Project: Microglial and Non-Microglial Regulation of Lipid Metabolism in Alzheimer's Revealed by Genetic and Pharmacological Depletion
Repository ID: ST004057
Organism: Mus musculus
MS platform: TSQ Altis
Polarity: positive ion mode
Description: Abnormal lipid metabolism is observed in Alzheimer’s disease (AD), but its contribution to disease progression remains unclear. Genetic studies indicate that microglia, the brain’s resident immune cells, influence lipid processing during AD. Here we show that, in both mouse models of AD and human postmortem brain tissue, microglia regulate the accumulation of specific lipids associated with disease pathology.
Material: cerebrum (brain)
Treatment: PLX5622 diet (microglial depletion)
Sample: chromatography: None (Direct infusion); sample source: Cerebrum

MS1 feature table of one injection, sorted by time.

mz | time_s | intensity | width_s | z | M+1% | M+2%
519.7 | 10 | 2.2e5 | 3 | - | - | -
727.8 | 10 | 5.9e4 | 7 | - | - | -
516.0 | 11 | 1.4e5 | 4 | - | - | -
723.0 | 11 | 5.7e4 | 4 | - | - | -
695.8 | 12 | 6.4e4 | 3 | - | - | -
819.9 | 12 | 3.9e4 | 6 | - | - | -
796.9 | 12 | 2.5e4 | 6 | - | - | -
606.0 | 13 | 2.3e5 | 9 | - | - | -
503.6 | 13 | 1.5e5 | 7 | - | - | -
539.4 | 13 | 9.0e4 | 5 | - | - | -
618.2 | 14 | 3.2e5 | 5 | - | - | -
619.0 | 14 | 2.3e5 | 7 | - | - | -
712.0 | 14 | 4.6e4 | 6 | - | - | -
821.1 | 14 | 3.8e4 | 7 | - | - | -
632.9 | 15 | 9.9e4 | 4 | - | - | -
512.6 | 16 | 8.2e4 | 4 | - | - | -
604.4 | 16 | 2.0e5 | 4 | - | - | -
